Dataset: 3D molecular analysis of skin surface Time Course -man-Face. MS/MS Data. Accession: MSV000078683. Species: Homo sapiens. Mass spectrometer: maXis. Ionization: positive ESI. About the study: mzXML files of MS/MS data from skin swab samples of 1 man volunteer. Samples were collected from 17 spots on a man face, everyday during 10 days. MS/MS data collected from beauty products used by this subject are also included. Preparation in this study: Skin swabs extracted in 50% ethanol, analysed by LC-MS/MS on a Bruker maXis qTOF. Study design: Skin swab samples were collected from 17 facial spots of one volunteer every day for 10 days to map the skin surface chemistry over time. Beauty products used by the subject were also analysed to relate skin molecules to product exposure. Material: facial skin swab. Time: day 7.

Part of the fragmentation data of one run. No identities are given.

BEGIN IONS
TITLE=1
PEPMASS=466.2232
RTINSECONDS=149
127.0517 24
212.0174 32
226.0993 30
231.1188 24
239.0958 23
257.0298 29
267.1339 23
279.1393 28
281.1213 32
288.1593 30
289.1704 27
298.1642 34
301.1410 30
325.6847 26
331.2287 24
346.0318 23
351.1301 28
357.1452 23
429.1868 27
463.2779 30
463.9893 38
466.2263 100
END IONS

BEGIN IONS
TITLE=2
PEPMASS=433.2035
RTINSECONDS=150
148.1005 12
177.1166 12
197.1231 13
213.1579 12
268.9489 13
274.8299 12
298.1368 11
302.2058 11
330.1611 12
354.9896 11
369.1530 12
390.7090 13
399.7223 13
415.2661 24
416.1792 11
424.2451 15
427.9015 16
430.2597 11
430.9040 14
431.1620 18
431.2232 11
433.1995 100
END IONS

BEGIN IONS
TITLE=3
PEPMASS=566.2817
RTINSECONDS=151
223.0363 23
251.0976 26
283.1507 24
298.1403 21
308.0814 19
321.0714 21
336.1406 20
368.2014 25
375.2004 26
393.6809 18
398.2711 21
413.2811 28
450.1987 20
477.2358 29
478.9940 22
489.5890 21
526.4991 38
535.2672 23
563.7906 20
564.1971 20
564.3096 22
566.2834 100
END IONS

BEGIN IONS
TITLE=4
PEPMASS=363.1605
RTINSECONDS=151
120.0823 8
126.1134 9
171.1495 11
173.1315 9
174.1307 7
187.1179 8
198.1302 9
199.1429 10
201.1166 9
225.1664 8
240.1525 10
247.1174 9
269.1283 9
273.9626 9
290.1017 12
297.1717 8
303.0434 7
306.1628 11
342.7076 8
345.1326 9
361.1696 10
363.1616 100
END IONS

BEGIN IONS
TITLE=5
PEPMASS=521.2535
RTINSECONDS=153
188.0747 10
205.0733 9
239.0864 9
242.1800 9
277.1639 8
310.1666 10
325.3145 10
334.1108 10
412.6779 8
414.2441 8
420.3060 9
433.9537 9
440.7287 12
449.1515 10
455.7133 8
479.2286 11
489.4871 15
503.3267 9
518.2686 9
518.3192 9
518.8042 14
521.2546 100
END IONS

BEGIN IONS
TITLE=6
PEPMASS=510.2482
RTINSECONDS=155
121.0425 29
129.0991 28
210.9985 33
266.1263 34
294.9390 41
295.1428 37
295.2091 37
335.1268 39
363.1583 42
376.2110 27
377.1419 47
395.2144 31
396.3191 26
403.2234 28
419.8780 42
424.6877 28
439.2481 29
467.7567 33
492.2199 33
493.2552 41
507.2820 28
510.2489 100
END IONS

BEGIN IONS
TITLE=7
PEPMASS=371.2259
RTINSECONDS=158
76.0436 37
133.0881 72
133.1122 35
173.0869 47
177.1123 52
179.1778 37
215.1294 40
240.0938 45
262.1411 36
264.2495 38
272.0354 42
280.1441 45
286.1052 46
304.1878 37
326.1721 45
327.2019 36
329.0442 42
353.0307 41
365.7113 39
369.2169 34
369.6996 34
371.2239 100
END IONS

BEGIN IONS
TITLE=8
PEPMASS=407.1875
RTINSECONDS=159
100.9895 9
142.8410 8
156.9958 10
162.0509 10
221.8457 7
239.0937 17
241.8734 8
259.1015 9
283.3513 11
287.8787 7
292.1290 7
337.9196 8
349.1799 9
349.6730 8
360.2057 8
363.1732 9
366.1873 7
369.7340 7
404.1984 8
404.6872 11
404.7143 8
407.1903 100
END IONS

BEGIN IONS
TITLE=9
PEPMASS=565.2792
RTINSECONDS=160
113.0718 6
131.0718 6
132.8529 6
164.9165 6
167.1246 9
269.0729 7
284.1394 6
285.1031 5
311.1597 6
313.2029 6
349.0595 6
353.1993 5
382.7089 6
432.2476 6
457.0275 8
463.2565 6
542.0759 5
556.3249 5
559.2487 7
562.4822 6
563.7644 11
565.2823 100
END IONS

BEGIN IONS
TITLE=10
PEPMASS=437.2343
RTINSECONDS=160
163.8728 10
185.1683 8
218.1087 10
223.0243 8
238.9174 8
239.0897 14
325.0815 8
325.2394 7
331.2179 8
348.1862 7
354.1687 8
358.6664 8
380.1745 7
405.1963 8
418.2483 7
421.7357 10
430.4825 11
434.2030 7
435.2029 7
435.2404 8
435.2778 14
437.2358 100
END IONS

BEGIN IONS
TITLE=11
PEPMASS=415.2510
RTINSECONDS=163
120.0284 29
133.0832 61
136.0723 31
181.0582 39
191.8134 35
192.1029 29
213.0501 35
213.1517 27
214.1176 31
229.1288 33
239.0864 86
241.0676 43
252.1390 27
341.1983 28
371.2011 29
371.2279 40
372.1066 30
372.1757 32
390.1708 33
390.2010 28
402.9552 36
415.2459 100
END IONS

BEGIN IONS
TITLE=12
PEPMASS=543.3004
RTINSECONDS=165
144.9947 32
314.1931 29
322.1061 30
326.1911 30
342.0740 34
348.1228 34
393.2068 29
406.1861 32
438.2890 32
463.1790 33
478.2489 28
485.2778 34
499.2760 28
502.5233 28
509.9974 38
523.8121 32
531.7910 40
534.3000 43
534.4932 38
539.7563 34
541.2509 38
543.2955 100
END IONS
